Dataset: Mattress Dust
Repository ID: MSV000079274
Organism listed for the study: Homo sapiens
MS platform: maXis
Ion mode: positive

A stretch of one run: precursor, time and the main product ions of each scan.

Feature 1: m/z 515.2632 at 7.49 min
mz:184.073 ab:13 | mz:487.268 ab:4 | mz:515.262 ab:100

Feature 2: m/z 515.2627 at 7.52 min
mz:487.270 ab:4 | mz:515.263 ab:100

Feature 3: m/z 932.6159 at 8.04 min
mz:183.149 ab:4 | mz:211.142 ab:5 | mz:225.122 ab:17 | mz:310.211 ab:34 | mz:338.207 ab:32 | mz:339.210 ab:11 | mz:437.276 ab:100 | mz:438.278 ab:28 | mz:439.281 ab:8 | mz:508.350 ab:14 | mz:529.216 ab:5 | mz:550.359 ab:32 | mz:551.360 ab:14 | mz:607.409 ab:4 | mz:635.410 ab:68 | mz:636.412 ab:18 | mz:637.417 ab:5 | mz:734.481 ab:59 | mz:735.483 ab:17 | mz:736.484 ab:6 | mz:847.563 ab:7 | mz:932.612 ab:10

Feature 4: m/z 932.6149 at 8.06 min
mz:211.145 ab:6 | mz:225.124 ab:11 | mz:310.212 ab:23 | mz:311.212 ab:4 | mz:338.208 ab:35 | mz:339.208 ab:9 | mz:423.294 ab:9 | mz:437.275 ab:100 | mz:438.278 ab:30 | mz:439.272 ab:6 | mz:508.351 ab:10 | mz:550.359 ab:28 | mz:551.364 ab:16 | mz:635.411 ab:56 | mz:636.412 ab:22 | mz:637.426 ab:4 | mz:734.479 ab:39 | mz:735.483 ab:24 | mz:736.493 ab:5 | mz:847.558 ab:5 | mz:932.621 ab:9

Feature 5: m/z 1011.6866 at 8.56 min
mz:479.347 ab:10 | mz:495.308 ab:36 | mz:496.311 ab:11 | mz:539.370 ab:100 | mz:540.373 ab:41 | mz:541.382 ab:7

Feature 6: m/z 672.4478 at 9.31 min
mz:184.073 ab:31 | mz:186.149 ab:31 | mz:196.132 ab:100 | mz:197.136 ab:19 | mz:210.147 ab:59 | mz:211.148 ab:20 | mz:214.144 ab:92 | mz:228.159 ab:67 | mz:314.198 ab:28 | mz:336.177 ab:23 | mz:427.286 ab:22 | mz:441.294 ab:21 | mz:527.338 ab:25 | mz:541.349 ab:20 | mz:542.351 ab:20 | mz:654.429 ab:39

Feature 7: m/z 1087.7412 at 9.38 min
mz:555.365 ab:100 | mz:556.368 ab:42 | mz:557.374 ab:12

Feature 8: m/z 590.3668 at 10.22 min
mz:244.135 ab:18 | mz:262.142 ab:19 | mz:505.226 ab:18 | mz:533.256 ab:100 | mz:590.363 ab:50

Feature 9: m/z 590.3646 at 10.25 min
mz:505.226 ab:16 | mz:533.252 ab:100 | mz:534.257 ab:22 | mz:565.273 ab:16

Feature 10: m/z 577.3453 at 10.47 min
mz:210.147 ab:11 | mz:211.151 ab:5 | mz:232.129 ab:10 | mz:349.209 ab:19 | mz:350.209 ab:6 | mz:365.197 ab:5 | mz:463.276 ab:26 | mz:464.286 ab:5 | mz:577.345 ab:100
